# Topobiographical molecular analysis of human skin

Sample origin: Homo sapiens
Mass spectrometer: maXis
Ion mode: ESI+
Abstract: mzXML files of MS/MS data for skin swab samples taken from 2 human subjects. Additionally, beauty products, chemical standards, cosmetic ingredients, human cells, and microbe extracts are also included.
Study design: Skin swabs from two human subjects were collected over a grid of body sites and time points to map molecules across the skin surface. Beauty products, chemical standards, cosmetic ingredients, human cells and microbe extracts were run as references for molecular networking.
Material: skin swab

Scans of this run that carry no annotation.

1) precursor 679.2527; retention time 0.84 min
500.034:4; 407.086:4; 367.138:7; 367.076:4; 366.139:24; 365.133:100; 362.032:4; 338.105:17;
337.103:59; 199.117:4; 197.008:3; 167.070:4; 149.054:4; 115.047:3

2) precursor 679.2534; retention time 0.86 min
555.892:5; 436.177:5; 385.936:6; 367.137:9; 366.138:27; 365.186:7; 365.133:100; 356.962:6;
338.107:22; 337.102:57; 275.092:5; 214.077:5; 183.130:6; 158.988:6

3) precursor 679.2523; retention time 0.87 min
496.054:5; 414.302:5; 398.091:4; 367.142:13; 366.138:16; 365.201:5; 365.135:100; 365.042:5;
345.050:7; 341.187:5; 338.108:27; 337.100:61; 235.037:5; 150.067:5

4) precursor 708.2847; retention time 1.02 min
611.145:4; 588.625:4; 564.008:4; 507.889:5; 451.189:4; 414.189:4; 413.182:5; 369.920:4;
367.241:4; 367.138:12; 366.136:27; 365.133:100; 269.091:4; 158.903:6

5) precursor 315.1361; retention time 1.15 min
313.160:12; 290.050:5; 226.966:5; 211.919:5; 183.094:5; 177.118:6; 177.089:64; 175.082:6;
150.060:16; 149.138:5; 149.058:100; 122.907:6; 121.065:5; 105.033:47

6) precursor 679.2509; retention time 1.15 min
478.565:4; 442.051:4; 367.146:9; 366.137:30; 365.134:100; 338.106:11; 337.099:57; 336.135:4;
238.957:4; 228.070:4; 225.008:4; 168.980:4; 163.073:4; 105.041:5

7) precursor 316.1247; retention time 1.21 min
314.166:14; 281.093:4; 275.894:4; 248.056:5; 229.953:4; 178.092:6; 177.090:36; 158.082:4;
150.063:17; 149.058:100; 143.119:4; 123.047:6; 106.034:5; 105.032:41

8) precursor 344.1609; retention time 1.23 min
303.018:3; 233.154:4; 230.004:4; 209.017:3; 185.134:5; 185.086:6; 183.098:6; 167.068:4;
165.078:4; 164.077:10; 163.074:100; 157.101:3; 106.037:6; 105.032:38

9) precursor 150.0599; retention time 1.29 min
137.034:20; 135.103:18; 134.057:20; 132.000:30; 131.091:22; 124.114:18; 110.005:16; 107.039:22;
106.036:22; 105.032:100

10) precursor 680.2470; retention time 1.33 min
547.148:5; 447.082:5; 424.161:5; 385.241:4; 367.140:17; 366.137:27; 365.133:100; 339.115:5;
338.106:12; 337.103:55; 336.908:5; 291.977:4; 261.106:4; 261.048:4

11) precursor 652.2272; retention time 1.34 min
562.291:6; 433.064:7; 353.085:7; 352.133:5; 340.673:6; 339.113:5; 338.103:27; 338.066:6;
337.103:100; 323.084:6; 261.109:7; 239.068:5; 236.998:5; 161.139:6

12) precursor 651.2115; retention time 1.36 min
629.545:6; 618.589:5; 525.937:6; 522.650:6; 496.001:5; 339.110:12; 338.104:22; 337.247:5;
337.102:100; 269.000:5; 267.034:5; 245.031:5; 215.140:5; 105.034:6

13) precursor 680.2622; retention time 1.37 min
673.501:3; 603.545:3; 566.229:3; 522.000:4; 503.128:3; 434.070:3; 368.136:3; 366.136:22;
365.135:100; 338.108:7; 337.102:46; 244.120:5; 191.062:3; 186.788:3

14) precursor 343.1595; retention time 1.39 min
314.010:4; 280.101:4; 263.017:4; 252.055:4; 184.093:4; 183.098:12; 181.084:5; 165.077:4;
164.077:18; 163.074:100; 151.070:4; 106.036:4; 105.033:55; 91.059:4

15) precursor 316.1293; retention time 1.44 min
314.335:7; 257.220:7; 255.012:7; 250.024:6; 210.070:6; 185.990:6; 179.094:7; 178.105:8;
177.090:59; 176.936:6; 150.063:18; 149.059:100; 137.882:7; 105.032:75

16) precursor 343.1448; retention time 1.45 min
341.262:4; 314.165:4; 309.073:3; 285.094:3; 265.098:3; 243.022:3; 183.098:8; 181.081:4;
164.078:16; 163.073:100; 106.036:3; 105.078:3; 105.032:40; 104.939:3

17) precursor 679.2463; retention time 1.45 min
502.344:5; 448.916:5; 430.033:6; 377.221:5; 367.136:8; 366.135:15; 365.135:100; 338.105:16;
337.104:67; 334.155:5; 321.110:5; 292.952:5; 269.150:5; 191.059:5

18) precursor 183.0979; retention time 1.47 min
183.099:100; 181.123:9; 181.083:19; 165.089:24; 159.967:13; 155.107:12; 141.958:18; 133.024:12;
125.057:11; 121.100:11; 116.970:15; 107.082:8; 107.049:8; 97.967:20

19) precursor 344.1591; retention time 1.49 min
326.078:6; 299.075:5; 231.021:5; 229.119:5; 207.141:5; 185.078:5; 164.079:23; 163.073:100;
153.057:6; 129.052:5; 125.054:4; 119.878:4; 111.039:5; 105.032:80

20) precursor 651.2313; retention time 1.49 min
629.535:7; 491.107:5; 383.109:6; 365.131:7; 339.156:4; 338.104:26; 337.171:4; 337.103:100;
332.931:4; 312.107:4; 306.116:5; 165.100:4; 163.078:5; 97.058:4

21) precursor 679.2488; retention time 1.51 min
585.508:8; 559.061:4; 530.044:4; 504.261:4; 367.142:4; 366.137:14; 365.134:100; 338.111:9;
337.103:45; 317.072:4; 286.041:4; 219.095:4; 213.075:5; 164.085:6

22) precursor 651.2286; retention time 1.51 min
629.645:9; 339.108:9; 338.105:42; 337.102:100; 334.995:6; 312.012:7; 311.160:7; 293.184:8;
291.192:8; 267.261:7; 261.112:11; 244.975:8; 226.000:6; 197.007:7

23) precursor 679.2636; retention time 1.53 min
652.056:6; 639.370:4; 625.566:4; 589.006:4; 368.137:4; 366.138:19; 365.135:100; 357.191:4;
338.105:15; 337.104:37; 299.051:5; 280.917:4; 169.101:5; 95.007:4

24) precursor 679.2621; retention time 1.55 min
651.563:5; 515.200:6; 381.119:7; 367.135:11; 366.135:28; 365.134:100; 339.107:7; 338.106:7;
337.103:58; 335.020:6; 257.108:5; 244.012:5; 234.074:5; 110.070:5

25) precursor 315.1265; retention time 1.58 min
313.160:11; 281.170:4; 265.260:4; 237.098:4; 227.056:4; 186.967:4; 178.093:6; 177.091:22;
172.106:4; 167.068:4; 149.059:100; 123.048:5; 117.086:4; 105.033:36

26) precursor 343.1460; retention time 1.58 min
313.176:4; 287.061:4; 248.091:6; 247.168:4; 239.077:4; 215.085:4; 209.100:4; 186.123:4;
165.077:4; 164.077:12; 163.074:100; 163.031:6; 106.036:8; 105.032:52

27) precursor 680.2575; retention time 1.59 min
490.587:7; 482.928:6; 477.118:6; 450.037:6; 383.089:6; 367.140:18; 366.139:40; 365.134:98;
355.034:5; 338.109:17; 337.102:100; 270.061:5; 229.088:5; 170.103:5

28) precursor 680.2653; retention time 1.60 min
383.105:4; 367.138:6; 366.138:17; 365.134:100; 346.940:5; 339.109:6; 338.106:10; 337.104:78;
292.027:5; 262.969:5; 249.150:5; 139.038:5; 132.984:5; 105.033:5

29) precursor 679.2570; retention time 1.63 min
637.255:3; 531.037:2; 515.046:2; 495.097:3; 383.086:4; 373.127:3; 367.133:4; 366.138:33;
365.134:100; 339.110:3; 338.106:14; 337.103:48; 336.018:2; 222.949:3

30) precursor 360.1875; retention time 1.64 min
321.106:7; 315.167:4; 299.157:4; 246.059:3; 199.064:5; 185.072:4; 181.048:4; 164.076:15;
163.074:100; 140.053:4; 136.074:4; 121.025:4; 105.033:33; 103.052:3

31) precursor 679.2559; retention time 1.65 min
660.534:3; 515.520:3; 445.078:2; 443.084:3; 427.090:2; 399.063:2; 367.146:6; 366.201:3;
366.135:24; 365.134:100; 338.107:13; 337.103:41; 303.070:3; 229.070:2

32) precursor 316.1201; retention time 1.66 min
281.105:8; 279.236:5; 249.000:5; 217.072:8; 209.077:8; 182.055:5; 179.020:5; 178.093:5;
177.088:50; 150.059:12; 149.057:100; 123.044:5; 106.034:5; 105.031:30

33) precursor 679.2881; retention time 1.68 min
646.049:5; 636.493:4; 593.318:5; 558.445:5; 523.869:5; 428.048:5; 427.016:5; 366.135:28;
365.135:100; 364.859:4; 339.163:5; 338.107:16; 337.105:66; 106.899:4

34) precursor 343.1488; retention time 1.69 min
326.098:5; 319.157:4; 274.015:5; 267.905:4; 235.085:5; 227.056:4; 214.118:4; 183.093:5;
164.079:17; 163.074:100; 119.085:4; 107.041:4; 106.035:5; 105.032:47

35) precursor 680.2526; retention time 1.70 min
622.348:5; 601.545:5; 601.072:5; 597.023:4; 583.710:5; 367.143:8; 366.137:16; 365.133:100;
338.105:19; 337.101:49; 335.108:5; 261.061:4; 214.875:5

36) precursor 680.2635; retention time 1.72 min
521.042:4; 474.983:4; 367.202:4; 367.137:4; 366.136:24; 365.134:100; 343.136:4; 341.261:5;
338.108:9; 337.102:50; 335.231:4; 322.930:4; 296.885:4; 256.981:4

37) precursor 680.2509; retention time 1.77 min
654.561:5; 595.028:4; 367.256:4; 367.143:6; 366.134:21; 365.444:4; 365.134:100; 339.101:4;
338.107:8; 337.103:66; 202.993:4; 155.037:5; 105.035:4; 95.063:4

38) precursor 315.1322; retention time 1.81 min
313.161:8; 305.153:6; 239.000:6; 194.055:6; 184.137:5; 178.098:9; 177.091:41; 176.001:6;
150.063:18; 149.059:100; 139.036:6; 123.044:6; 106.038:5; 105.032:47

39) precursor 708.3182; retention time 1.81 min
501.159:6; 476.102:5; 454.205:6; 412.996:7; 367.138:10; 366.140:31; 365.134:100; 360.030:6;
337.105:9; 309.056:6; 299.928:5; 271.245:6; 269.078:7; 232.074:6

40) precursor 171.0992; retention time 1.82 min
171.099:100; 169.049:21; 156.034:7; 155.103:11; 153.051:7; 142.056:12; 141.054:23; 137.055:10;
133.049:7; 130.050:6; 126.064:7; 125.985:6; 111.086:7; 109.026:11

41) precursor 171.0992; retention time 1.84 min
171.098:100; 169.048:22; 152.953:4; 150.010:4; 146.959:4; 146.037:4; 142.055:4; 141.053:19;
139.036:4; 123.108:4; 112.012:5; 110.063:4; 109.026:5; 99.043:4

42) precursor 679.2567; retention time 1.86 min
554.529:4; 510.998:4; 476.124:4; 367.140:6; 366.138:33; 365.133:100; 338.105:14; 337.104:62;
320.964:4; 319.132:4; 285.081:5; 201.007:4; 163.040:4; 162.084:4

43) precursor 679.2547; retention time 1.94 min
457.198:4; 390.657:6; 367.138:5; 366.138:30; 365.133:100; 359.099:4; 345.065:4; 339.112:4;
338.107:19; 337.103:59; 289.062:4; 277.055:4; 156.081:4; 105.035:5

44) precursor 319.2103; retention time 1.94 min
275.990:6; 261.022:7; 227.097:7; 225.080:7; 209.081:6; 195.065:6; 193.095:7; 177.088:10;
172.101:7; 171.098:100; 153.044:6; 131.982:6; 105.031:6; 102.055:6

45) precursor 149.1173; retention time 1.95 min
139.052:17; 138.044:25; 132.099:17; 132.003:17; 106.034:49; 105.032:100

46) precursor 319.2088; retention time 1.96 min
265.088:4; 253.097:4; 235.098:5; 197.083:5; 188.073:4; 185.091:4; 179.034:4; 177.091:6;
172.102:11; 171.098:100; 167.068:4; 129.104:4; 125.092:4; 111.077:4

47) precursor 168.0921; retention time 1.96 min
168.089:47; 155.171:11; 149.116:100; 141.053:29; 131.106:37; 126.033:21; 125.988:21; 124.047:12;
124.014:11; 121.059:12; 117.110:13; 117.089:21; 111.008:25; 109.027:17

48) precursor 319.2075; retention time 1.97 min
303.132:4; 281.114:5; 251.094:5; 243.050:4; 235.049:5; 209.080:4; 197.080:12; 181.049:6;
173.109:5; 172.101:19; 171.098:100; 167.079:5; 151.085:5; 105.036:5

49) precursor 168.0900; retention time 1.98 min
168.089:58; 157.057:11; 150.120:31; 149.116:100; 149.041:12; 141.055:41; 138.062:11; 131.104:25;
125.983:13; 125.058:16; 117.091:20; 112.045:11; 111.008:19; 110.022:11

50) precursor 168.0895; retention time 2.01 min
168.089:32; 165.034:11; 154.024:11; 151.099:11; 151.076:17; 150.122:22; 149.116:100; 147.034:12;
131.106:32; 126.030:10; 123.086:14; 117.088:22; 111.006:18; 109.027:10

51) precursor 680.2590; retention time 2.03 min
659.535:4; 641.030:4; 439.088:4; 427.098:4; 367.144:6; 366.139:12; 365.134:100; 339.113:7;
338.108:23; 337.105:52; 267.050:4; 197.013:4; 183.092:4; 139.040:4

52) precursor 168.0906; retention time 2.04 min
168.090:31; 159.056:8; 152.042:8; 151.040:15; 150.121:14; 149.116:100; 143.033:10; 141.830:10;
141.054:30; 131.108:21; 117.088:27; 111.042:8; 111.008:16; 110.034:10

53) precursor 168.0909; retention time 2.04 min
168.089:62; 151.074:6; 150.120:15; 149.115:100; 141.052:22; 131.105:16; 126.031:16; 125.984:7;
125.057:13; 119.098:6; 113.962:8; 111.008:15; 105.029:6; 103.037:7

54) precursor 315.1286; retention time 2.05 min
313.161:31; 281.107:8; 263.217:7; 208.078:6; 203.070:7; 197.080:8; 177.090:26; 154.059:5;
150.061:18; 149.090:5; 149.058:100; 133.056:6; 106.035:9; 105.034:42

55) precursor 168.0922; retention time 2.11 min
168.088:100; 153.051:7; 152.044:11; 150.118:22; 149.116:94; 148.038:7; 143.107:7; 131.105:10;
123.078:8; 123.040:8; 117.091:23; 109.065:8; 103.978:8; 95.083:8

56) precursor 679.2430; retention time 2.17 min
529.600:3; 505.182:3; 464.967:3; 390.087:2; 368.259:2; 366.137:21; 365.134:100; 339.108:2;
338.106:8; 337.103:50; 335.057:3; 243.098:3; 234.988:2; 163.075:4

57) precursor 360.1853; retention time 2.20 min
343.103:5; 333.135:5; 288.096:5; 272.067:5; 268.071:5; 208.095:7; 189.056:5; 181.048:5;
179.074:5; 164.077:9; 163.074:100; 106.038:15; 105.033:35; 103.054:5

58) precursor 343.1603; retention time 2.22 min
340.361:4; 328.186:7; 327.196:6; 283.180:4; 273.164:4; 241.110:5; 214.121:4; 197.077:4;
166.059:4; 164.079:16; 163.074:100; 125.097:4; 105.033:34; 104.923:4

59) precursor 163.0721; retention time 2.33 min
163.074:100; 152.000:7; 151.085:9; 148.983:7; 145.099:9; 144.052:9; 140.069:10; 139.976:8;
138.023:10; 136.010:9; 131.033:10; 117.056:10; 107.068:9; 105.032:39

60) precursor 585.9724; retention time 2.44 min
585.970:100; 571.309:11; 370.192:9; 365.134:9; 355.165:9; 337.200:17; 283.149:13; 232.144:10;
199.068:13; 190.093:10; 186.116:10; 181.051:13; 129.101:30; 106.052:13

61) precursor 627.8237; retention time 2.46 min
627.820:100; 579.288:10; 480.224:10; 459.229:9; 399.127:7; 390.226:10; 383.206:7; 366.135:8;
365.134:11; 352.159:9; 284.154:14; 283.148:41; 265.137:15; 253.091:9

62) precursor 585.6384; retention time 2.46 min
585.635:100; 424.735:12; 397.016:10; 358.120:10; 352.156:18; 343.094:12; 337.106:11; 267.153:11;
264.144:14; 235.082:10; 217.084:12; 187.106:13; 181.046:14; 129.070:10

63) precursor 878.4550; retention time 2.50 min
878.449:100; 870.456:16; 825.923:18; 758.901:18; 718.796:18; 712.361:24; 711.887:19; 711.360:19;
697.362:15; 682.841:15; 551.175:16; 539.184:16; 530.346:14; 467.156:14

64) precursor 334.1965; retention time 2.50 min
288.066:8; 252.074:6; 248.166:9; 247.162:10; 240.114:8; 209.037:6; 170.046:6; 163.037:10;
160.131:11; 155.109:6; 155.037:6; 150.062:30; 149.058:100; 105.034:17

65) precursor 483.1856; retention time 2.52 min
483.182:100; 481.121:16; 458.044:10; 422.067:10; 362.123:10; 340.116:10; 316.126:11; 315.118:15;
281.173:9; 229.090:10; 180.078:9; 137.059:27; 122.034:9; 120.078:11

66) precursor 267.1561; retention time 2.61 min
267.155:55; 265.137:19; 250.114:26; 249.111:100; 219.096:9; 207.098:9; 187.074:21; 174.066:6;
159.078:7; 156.056:7; 144.055:6; 130.072:8; 129.068:12; 115.054:18

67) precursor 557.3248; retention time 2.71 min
365.132:10; 339.172:13; 339.115:7; 338.107:25; 337.195:9; 337.103:100; 275.077:7; 261.100:6;
247.118:9; 241.103:14; 229.116:8; 199.059:10; 182.048:6; 129.103:12

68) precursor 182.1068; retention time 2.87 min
182.105:76; 164.136:10; 163.132:100; 154.075:4; 149.045:3; 111.011:2; 108.073:3; 107.070:13

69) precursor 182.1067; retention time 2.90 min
182.106:73; 164.135:8; 163.132:100; 154.075:5; 129.021:2; 107.069:11

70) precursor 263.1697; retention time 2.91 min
261.107:4; 246.140:6; 245.137:9; 235.063:8; 227.163:15; 219.092:5; 201.079:4; 184.101:4;
183.107:8; 182.106:100; 163.026:4; 161.091:4; 154.072:8; 126.041:5

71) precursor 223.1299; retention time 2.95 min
223.128:100; 221.117:9; 221.078:10; 214.124:18; 214.081:17; 212.110:9; 207.139:20; 183.132:10;
165.090:12; 164.136:13; 163.132:31; 149.023:8; 147.038:16; 107.070:13

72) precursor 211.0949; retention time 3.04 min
211.091:100; 209.080:24; 193.123:10; 191.146:12; 177.054:10; 173.135:7; 167.069:14; 159.101:7;
153.090:20; 149.059:12; 143.078:7; 135.079:7; 131.050:8; 105.033:11

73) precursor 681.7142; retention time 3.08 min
677.671:5; 649.865:6; 646.124:8; 514.172:5; 484.301:5; 367.139:7; 366.138:31; 365.188:7;
365.137:100; 338.108:13; 337.102:87; 282.198:5; 202.125:5; 129.103:9

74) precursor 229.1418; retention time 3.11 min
229.139:100; 218.107:7; 210.163:10; 209.152:12; 191.142:10; 181.121:9; 155.103:9; 151.109:8;
135.081:10; 127.108:9; 121.100:13; 109.099:15; 107.082:9; 91.053:8

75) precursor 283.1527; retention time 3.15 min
283.150:100; 281.132:6; 253.085:21; 245.006:5; 209.118:6; 203.107:5; 201.010:5; 198.092:5;
184.056:5; 165.071:5; 153.070:5; 152.061:5; 151.031:4; 106.990:4

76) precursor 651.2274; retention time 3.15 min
649.343:9; 603.154:8; 569.445:8; 496.182:8; 365.134:10; 341.154:11; 338.106:18; 337.181:9;
337.104:100; 311.181:11; 309.164:8; 307.149:15; 306.147:8; 123.083:7

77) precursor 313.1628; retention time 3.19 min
313.162:77; 295.136:12; 237.086:16; 222.083:7; 197.133:7; 191.142:8; 177.089:11; 163.113:7;
150.061:17; 149.058:100; 133.064:10; 132.101:12; 107.048:12; 105.034:19

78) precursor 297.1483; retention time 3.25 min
280.141:23; 279.137:100; 261.124:23; 251.104:27; 238.092:17; 237.087:46; 223.071:23; 211.074:23;
190.073:20; 189.069:16; 181.064:24; 177.090:24; 152.060:19; 105.033:27

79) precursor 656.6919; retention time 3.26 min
656.690:100; 652.842:8; 647.611:6; 612.645:7; 558.276:7; 490.749:8; 462.270:6; 355.165:6;
343.102:6; 313.151:7; 264.173:7; 199.072:6; 181.051:9; 110.070:10

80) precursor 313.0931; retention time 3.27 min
295.083:14; 279.125:9; 259.201:10; 211.065:7; 201.131:11; 177.087:9; 173.083:9; 161.101:8;
152.042:8; 151.037:12; 150.062:9; 149.059:100; 106.032:7; 105.033:26

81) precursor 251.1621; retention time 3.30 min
251.160:100; 249.148:12; 208.089:8; 191.145:7; 191.106:7; 189.069:8; 187.076:7; 175.089:8;
151.082:7; 135.127:10; 131.084:7; 117.071:7; 109.060:8; 105.035:7

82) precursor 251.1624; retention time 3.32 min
251.161:100; 240.129:5; 237.080:6; 234.184:5; 230.103:6; 207.141:5; 207.094:6; 201.046:5;
176.064:5; 155.110:5; 151.035:5; 136.111:5; 115.100:4; 113.060:5

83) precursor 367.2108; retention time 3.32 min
367.208:18; 365.195:6; 365.134:100; 347.318:2; 310.163:4; 309.165:7; 291.161:4; 284.067:2;
251.125:10; 243.092:3; 234.112:3; 203.087:3; 167.064:2; 123.080:2

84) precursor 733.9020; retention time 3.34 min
733.895:100; 579.289:14; 531.766:11; 514.500:11; 503.794:14; 481.823:11; 402.701:12; 393.222:11;
354.210:11; 298.209:12; 231.168:13; 217.125:13; 187.109:16; 159.111:18

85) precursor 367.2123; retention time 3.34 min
367.208:20; 365.188:10; 365.135:100; 339.258:2; 331.188:2; 309.166:8; 298.072:2; 291.152:4;
266.138:2; 251.126:7; 243.098:4; 234.120:2; 187.114:2; 185.116:5

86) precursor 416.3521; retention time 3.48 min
416.350:100; 401.208:8; 379.235:5; 374.107:4; 344.109:4; 331.177:5; 283.148:4; 223.090:8;
221.115:4; 205.135:5; 135.042:4; 122.080:4; 121.104:4; 98.095:13

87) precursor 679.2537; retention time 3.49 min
652.863:6; 581.217:6; 514.496:6; 375.175:5; 367.139:7; 366.137:22; 365.196:6; 365.135:100;
364.051:5; 360.048:5; 338.108:17; 337.103:53; 137.056:7; 129.102:5

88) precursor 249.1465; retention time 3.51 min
249.145:100; 233.196:6; 216.107:7; 215.089:11; 211.065:9; 203.143:7; 203.098:7; 201.125:6;
191.067:5; 152.059:5; 141.019:6; 139.111:8; 130.064:6; 125.092:7

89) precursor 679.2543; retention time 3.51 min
655.960:6; 527.198:5; 524.260:6; 367.139:6; 366.137:28; 365.135:100; 338.105:9; 337.101:48;
311.195:5; 307.080:6; 287.162:5; 211.097:5; 195.109:6; 119.082:6

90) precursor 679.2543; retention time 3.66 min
476.744:6; 467.263:8; 367.143:5; 366.197:6; 366.140:22; 365.194:6; 365.134:100; 363.171:7;
338.105:6; 337.196:6; 337.104:35; 333.122:6; 320.189:5; 225.077:7

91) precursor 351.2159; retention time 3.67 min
351.213:100; 349.196:47; 349.154:12; 348.211:7; 333.189:7; 315.209:8; 264.037:8; 232.062:7;
195.099:8; 159.116:7; 149.095:7; 143.104:7; 107.049:8; 99.045:8
